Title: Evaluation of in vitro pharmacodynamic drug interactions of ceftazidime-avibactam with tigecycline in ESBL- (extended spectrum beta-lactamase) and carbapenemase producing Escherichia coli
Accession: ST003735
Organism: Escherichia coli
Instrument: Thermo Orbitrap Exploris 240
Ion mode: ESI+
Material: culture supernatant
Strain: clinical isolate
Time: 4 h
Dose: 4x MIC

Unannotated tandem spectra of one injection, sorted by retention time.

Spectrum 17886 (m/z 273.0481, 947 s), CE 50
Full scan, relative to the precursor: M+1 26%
m/z        Int.
60.0444    100
70.0291    29
70.0650    35
108.9645   31
116.0345   64
238.8069   33
248.8397   35

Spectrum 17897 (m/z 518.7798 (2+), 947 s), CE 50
m/z        Int.
129.1018   7
228.4064   100
228.4385   31
344.4691   6
373.0855   6
552.2945   8
692.2563   7
990.3921   7

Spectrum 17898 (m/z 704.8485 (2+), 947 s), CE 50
m/z        Int.
228.4180   100
704.8464   18
931.2088   20

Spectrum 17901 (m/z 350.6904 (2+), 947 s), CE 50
m/z        Int.
84.0810    18
116.3136   16
128.5042   15
181.6721   13
213.0844   14
228.3996   58
228.4311   100
456.1568   17

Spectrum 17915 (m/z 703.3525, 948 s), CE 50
m/z        Int.
84.0446    20
94.5163    17
130.3779   17
171.5687   19
228.4238   100

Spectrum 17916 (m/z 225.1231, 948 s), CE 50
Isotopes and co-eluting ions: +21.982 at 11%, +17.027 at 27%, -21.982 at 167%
m/z        Int.
58.0651    100
69.0697    37
84.0445    93
86.0963    80
168.0685   70
222.9541   33
225.1268   50

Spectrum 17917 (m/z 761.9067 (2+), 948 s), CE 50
m/z        Int.
228.3976   24
228.4283   100
267.4466   14
761.9134   21

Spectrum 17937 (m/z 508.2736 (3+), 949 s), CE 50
m/z        Int.
152.1745   50
206.2954   42
208.2124   51
228.4155   100
981.4797   46

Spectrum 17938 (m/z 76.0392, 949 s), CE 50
m/z        Int.
59.0676    100

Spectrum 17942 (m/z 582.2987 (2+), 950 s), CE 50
m/z        Int.
143.0822   21
171.0764   32
190.9641   12
228.4227   77
303.6328   13
385.2693   12
471.7227   16
582.2990   100
623.3271   15
683.3483   23
950.4691   19
1122.3123  13

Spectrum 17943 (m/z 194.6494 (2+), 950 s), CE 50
m/z        Int.
55.6549    5
56.0496    8
69.0700    6
70.0652    7
84.0807    100
86.0964    19
129.1022   7
147.8415   5
228.4221   19

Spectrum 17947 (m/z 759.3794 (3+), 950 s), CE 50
m/z        Int.
163.5748   27
187.6348   29
226.5298   31
228.4015   100
228.4323   71
248.9720   33
775.5737   33
1596.9601  34

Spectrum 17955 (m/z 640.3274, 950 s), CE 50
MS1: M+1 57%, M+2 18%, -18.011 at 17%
m/z        Int.
70.0650    100
129.1031   32
380.3166   22
593.1724   20

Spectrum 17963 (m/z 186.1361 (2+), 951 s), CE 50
m/z        Int.
54.7073    4
65.8308    4
68.6964    4
79.6115    4
84.0807    100
86.0962    11
106.8754   5
129.1022   5
143.2392   4
159.5989   4
228.4010   14
228.4335   17

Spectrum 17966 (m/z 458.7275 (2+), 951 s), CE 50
m/z        Int.
117.4391   7
129.1027   11
203.5010   7
228.3948   18
228.4258   100

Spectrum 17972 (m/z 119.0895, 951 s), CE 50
m/z        Int.
72.8049    53
73.0840    100
74.8992    49
76.3850    55

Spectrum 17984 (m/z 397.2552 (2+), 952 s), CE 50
m/z        Int.
84.0805    69
100.0503   12
110.0708   87
129.1021   26
156.0764   100
199.9114   14
228.4052   57
228.4365   22
320.5278   13
358.0591   16

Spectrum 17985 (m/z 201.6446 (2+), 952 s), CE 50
m/z        Int.
72.1150    17
74.3956    20
75.2130    17
84.0808    32
90.5106    18
117.8927   24
191.9235   16
228.4091   100
260.3226   17

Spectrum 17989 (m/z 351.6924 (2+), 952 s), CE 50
m/z        Int.
84.0810    100
86.0603    47
94.7289    26
106.3919   32
127.8602   28
169.6479   28
193.6051   29
208.1550   30
228.4034   77
228.4328   58
286.0973   33
286.7975   30
320.2556   31

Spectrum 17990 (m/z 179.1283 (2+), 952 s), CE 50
m/z        Int.
55.0544    4
55.2109    2
56.0495    5
67.0541    2
72.0807    20
79.5253    2
84.0807    100
84.7333    2
85.0842    4
112.5765   2
125.2680   2
129.1025   5
130.0861   11
147.1130   9
228.4028   2
228.4284   4
235.5110   2
350.8198   2

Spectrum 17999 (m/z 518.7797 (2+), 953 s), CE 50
m/z        Int.
129.1031   84
228.4167   100
323.2225   52
400.5481   62
552.2921   79
669.2106   44
997.0136   52

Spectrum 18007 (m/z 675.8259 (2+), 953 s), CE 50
m/z        Int.
143.4943   53
145.0961   54
228.3706   72
228.3920   94
228.4373   100
228.5061   51
228.8378   44
335.1011   51
913.2272   58
1319.3019  55

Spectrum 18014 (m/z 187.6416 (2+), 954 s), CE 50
m/z        Int.
78.3792    14
80.0724    11
84.8012    14
86.0966    38
95.2134    12
120.0806   19
170.5987   12
203.8089   16
228.4171   100

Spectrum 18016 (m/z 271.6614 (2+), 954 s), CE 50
m/z        Int.
70.0650    100
71.8155    7
83.8425    6
115.0872   9
127.0864   7
228.3995   33
228.4321   50
283.9312   8
337.2411   8

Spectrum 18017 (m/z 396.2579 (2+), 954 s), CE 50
m/z        Int.
84.0807    9
113.8555   6
123.0890   7
151.0851   16
155.0770   8
169.0954   12
228.3967   41
228.4290   100
268.1618   32
276.4719   6
396.2583   31
465.0654   7
723.0108   7
764.7695   7

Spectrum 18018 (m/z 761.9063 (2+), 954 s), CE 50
m/z        Int.
228.4123   100
449.2196   31
761.9075   72
999.9607   32
1433.5371  34

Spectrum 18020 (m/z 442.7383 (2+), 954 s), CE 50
m/z        Int.
121.8910   23
122.6146   23
129.1026   35
143.3076   20
144.0598   24
149.6439   21
154.2094   25
228.3988   45
228.4303   100
428.1381   21
442.7390   24
466.1050   21
667.6159   25

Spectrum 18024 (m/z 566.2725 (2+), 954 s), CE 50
m/z        Int.
126.8889   21
129.1019   50
144.7596   20
149.8617   20
228.3682   30
228.4237   100
228.4454   32
277.6971   22
395.7576   21
621.7120   23
918.7842   30

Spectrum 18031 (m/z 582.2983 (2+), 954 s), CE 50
m/z        Int.
177.8124   19
228.4179   100
450.3530   13
563.3878   13
582.2979   23
607.9784   14

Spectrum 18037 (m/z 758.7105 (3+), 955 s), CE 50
m/z        Int.
228.4168   100
1055.2468  15
1242.7800  15
1469.8159  15
1946.0021  17

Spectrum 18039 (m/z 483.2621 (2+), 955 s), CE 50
m/z        Int.
137.4472   7
179.4404   8
228.4172   100
320.7614   9
444.2110   8
564.2422   8

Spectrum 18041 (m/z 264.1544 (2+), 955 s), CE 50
m/z        Int.
70.0651    24
71.0682    7
84.0444    23
84.0809    58
86.0965    32
102.0549   10
110.0716   24
121.6411   7
140.5573   8
220.8238   7
228.3959   25
228.4275   100
249.1345   15

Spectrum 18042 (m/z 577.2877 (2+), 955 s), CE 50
m/z        Int.
187.1079   22
220.2619   20
228.4057   100
228.4595   39
392.5341   20
577.2893   27

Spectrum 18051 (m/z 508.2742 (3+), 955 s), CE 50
m/z        Int.
158.9137   15
202.9923   17
228.4187   100
419.4977   17
815.4283   18

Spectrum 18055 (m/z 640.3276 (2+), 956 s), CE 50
m/z        Int.
228.4253   100
394.8865   66
494.8473   62
1030.2285  70

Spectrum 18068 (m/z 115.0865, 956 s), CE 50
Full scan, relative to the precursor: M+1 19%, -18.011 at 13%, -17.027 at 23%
m/z        Int.
57.4643    3
70.0650    100
77.5745    3
86.4827    3
95.0587    3
115.0866   8

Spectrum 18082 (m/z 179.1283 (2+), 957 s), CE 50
m/z        Int.
55.0541    2
56.0494    5
67.0540    2
72.0807    16
84.0806    100
85.0841    2
129.1021   7
130.0862   12
147.1126   10
179.1287   1
228.4270   2
246.1819   2

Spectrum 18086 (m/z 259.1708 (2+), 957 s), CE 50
m/z        Int.
63.2780    3
64.8723    3
67.0543    3
69.0699    4
84.0444    18
84.0806    100
86.0963    18
86.3648    3
102.0551   7
120.0806   3
129.1022   13
168.8901   3
228.4174   42

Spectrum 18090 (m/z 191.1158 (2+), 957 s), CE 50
m/z        Int.
60.8798    10
70.0650    100
84.0807    23
107.6739   9
110.0715   36
110.4591   8
156.0778   18
228.4176   52
234.9357   9
262.1456   8
370.3340   8

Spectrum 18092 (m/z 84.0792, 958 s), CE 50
m/z        Int.
55.0544    4
56.0494    27
77.1018    3
84.0806    100

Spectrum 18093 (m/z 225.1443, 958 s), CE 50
m/z        Int.
56.0495    57
58.0651    100
60.0004    27
84.0443    97
86.0965    73
104.0705   74
122.0812   31
168.0679   57

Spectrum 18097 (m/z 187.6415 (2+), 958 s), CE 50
m/z        Int.
55.0541    3
56.0493    4
67.0540    3
70.0648    1
72.0806    15
84.0807    100
85.0839    3
129.1021   9
130.0860   13
147.1129   13
179.1283   2
183.1503   1
228.4284   3
246.1810   2

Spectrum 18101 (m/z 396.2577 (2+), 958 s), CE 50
m/z        Int.
84.0808    8
87.5346    7
123.0896   12
135.1381   6
140.0682   9
151.0840   36
169.0951   25
179.0310   6
228.4169   45
266.1346   5
268.1624   61
396.2591   100
438.1582   5

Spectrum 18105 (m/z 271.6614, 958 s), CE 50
m/z        Int.
65.8346    9
70.0650    100
90.2690    9
104.1087   9
127.0858   10
228.4279   51

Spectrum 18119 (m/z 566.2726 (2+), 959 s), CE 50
m/z        Int.
129.1021   49
130.3099   29
130.6126   27
143.7056   25
163.0464   33
228.4209   100
302.9214   37
946.4304   33

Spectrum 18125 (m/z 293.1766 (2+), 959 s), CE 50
m/z        Int.
70.0651    96
84.0811    29
102.1030   14
125.1531   14
129.1026   18
228.4182   100
303.1786   17
432.8988   15

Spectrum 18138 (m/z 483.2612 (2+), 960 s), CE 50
m/z        Int.
145.3004   10
228.3953   25
228.4261   100
251.8095   10
481.2529   22

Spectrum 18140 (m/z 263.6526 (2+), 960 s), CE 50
m/z        Int.
70.0650    100
84.0446    14
84.0808    24
86.0964    12
94.9225    8
97.3575    6
98.4621    6
105.6009   6
116.0306   6
146.0369   6
213.8941   6
228.4091   37
228.4397   13

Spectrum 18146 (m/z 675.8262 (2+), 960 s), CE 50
m/z        Int.
143.9308   21
188.9836   26
200.1988   30
228.2860   23
228.3415   22
228.3969   100
228.4498   86
228.5002   25
376.3512   25
391.2546   26

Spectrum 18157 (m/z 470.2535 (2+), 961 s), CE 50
m/z        Int.
100.5581   7
104.9556   7
136.8422   7
144.8098   7
228.4103   100
231.9528   7
749.1506   8

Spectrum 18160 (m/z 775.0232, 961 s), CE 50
m/z        Int.
87.7415    18
166.0127   25
228.4054   100
228.4365   39
363.1682   23
471.2898   22

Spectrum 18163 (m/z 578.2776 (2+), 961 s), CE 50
m/z        Int.
123.6913   50
153.1987   46
178.1954   42
228.4030   100
228.4322   87
314.4695   47
877.1168   46

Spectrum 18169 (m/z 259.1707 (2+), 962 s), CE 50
m/z        Int.
56.0494    5
67.0541    2
69.0698    3
84.0443    17
84.0807    100
85.0840    2
86.0964    17
102.0547   6
129.1021   14
130.0500   5
148.0603   3
163.1332   1
168.1023   1
197.1650   2
240.1707   2

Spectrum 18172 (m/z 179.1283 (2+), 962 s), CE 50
m/z        Int.
55.0542    4
56.0493    5
67.0543    3
72.0807    14
84.0807    100
85.0650    1
85.0841    3
129.1021   6
130.0864   11
147.1128   9
228.4099   3

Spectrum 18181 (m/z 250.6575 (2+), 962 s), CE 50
m/z        Int.
56.0494    4
63.9427    2
69.0698    5
82.0523    3
84.0442    13
84.0807    100
86.0963    18
102.0552   4
110.0711   25
129.1016   14
130.0501   4
148.0611   3
153.7237   3
178.1338   5
223.1538   2
228.4036   9
228.4351   5
389.2412   3

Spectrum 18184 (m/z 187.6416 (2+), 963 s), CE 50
m/z        Int.
55.0541    2
56.0496    4
67.0541    3
70.0654    3
72.0807    13
84.0807    100
85.0840    2
85.5417    1
85.5947    1
105.0753   1
129.1022   8
130.0860   11
147.1129   11
179.1290   2
206.2063   1
228.3956   3
228.4267   6
246.1800   2

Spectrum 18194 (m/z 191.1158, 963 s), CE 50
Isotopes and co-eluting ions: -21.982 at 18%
m/z        Int.
64.0338    22
70.0649    100
110.0714   30
156.0768   24

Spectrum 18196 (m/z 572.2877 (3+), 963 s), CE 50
m/z        Int.
178.8606   33
228.4219   100
240.1160   31
910.2679   38

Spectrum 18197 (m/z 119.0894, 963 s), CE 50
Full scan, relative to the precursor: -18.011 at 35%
m/z        Int.
46.7422    90
73.0842    100
84.0062    74

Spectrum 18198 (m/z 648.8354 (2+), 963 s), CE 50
m/z        Int.
149.2314   13
204.4445   12
212.0995   12
222.8018   12
228.4108   100
496.3049   12

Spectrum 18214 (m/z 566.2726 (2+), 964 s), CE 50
m/z        Int.
186.0430   11
200.0462   10
228.3999   73
228.4326   100
345.5507   10
945.4390   11

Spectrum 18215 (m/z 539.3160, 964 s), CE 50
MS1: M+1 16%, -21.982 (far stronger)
m/z        Int.
58.9326    23
60.0546    23
102.9932   22
364.2710   37
539.3223   100

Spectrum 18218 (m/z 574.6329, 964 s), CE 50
m/z        Int.
70.0652    100
86.0600    59
136.9570   40
145.0040   32
250.2188   30
356.7891   35
515.0393   32

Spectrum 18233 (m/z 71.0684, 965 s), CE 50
m/z        Int.
68.8420    8
71.0683    100

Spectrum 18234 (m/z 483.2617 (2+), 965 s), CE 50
m/z        Int.
109.2965   28
134.1733   30
228.4007   93
228.4331   100
304.4540   26
402.0662   25
417.6832   27

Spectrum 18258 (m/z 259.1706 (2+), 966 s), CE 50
m/z        Int.
56.0495    4
67.0543    2
67.7504    1
69.0699    3
84.0443    18
84.0807    100
85.0842    2
86.0964    18
101.1073   2
102.0550   6
129.1021   13
130.0502   5
148.0608   4
195.1133   1
228.4062   5
228.4364   2
240.1716   1
389.2385   1

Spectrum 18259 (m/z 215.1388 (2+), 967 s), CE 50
m/z        Int.
51.0903    1
55.0553    1
70.0650    100
72.0809    2
100.2340   1
116.0706   2
116.4962   1
124.8935   1
132.0652   2
215.1388   4
228.4012   2
228.4288   2

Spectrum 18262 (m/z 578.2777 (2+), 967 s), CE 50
m/z        Int.
220.4372   15
228.4100   100
233.9057   18
305.7902   18
482.9193   17
578.2778   25
830.2021   18
968.0356   15
1079.5503  20

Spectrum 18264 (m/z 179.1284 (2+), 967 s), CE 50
m/z        Int.
55.0544    8
72.0809    16
74.4021    6
79.0767    7
80.9739    7
84.0807    100
129.1024   8
130.0862   12
147.1132   11
157.7493   7
228.4103   14

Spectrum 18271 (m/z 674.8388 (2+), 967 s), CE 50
m/z        Int.
228.4172   100
228.4818   24
300.9787   17
674.8425   38
1023.2960  18

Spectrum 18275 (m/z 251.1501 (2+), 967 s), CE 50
m/z        Int.
70.0651    8
82.0525    10
83.0605    7
84.0443    10
84.0807    66
86.0963    36
93.0449    5
95.0603    5
110.0712   100
129.1027   12
166.0618   11
178.1169   5
178.1336   23
178.1518   5
223.1560   10
228.4070   10
228.4335   7
251.1505   53

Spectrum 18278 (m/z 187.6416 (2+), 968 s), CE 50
m/z        Int.
61.9485    11
70.0651    24
72.0807    21
84.0805    100
94.9547    12
109.5399   10
130.0864   14
179.1412   10
228.4118   54
260.8159   10

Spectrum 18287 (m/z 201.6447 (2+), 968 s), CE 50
m/z        Int.
53.4028    3
55.0541    24
60.0556    9
70.0651    17
72.0807    100
73.0842    6
74.3804    3
84.0807    42
129.1023   6
140.4795   3
175.1184   18
228.4271   20
303.2141   8
386.0135   4

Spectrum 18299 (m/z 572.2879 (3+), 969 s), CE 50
m/z        Int.
176.7845   16
228.4095   100
991.7026   14
1540.1488  18
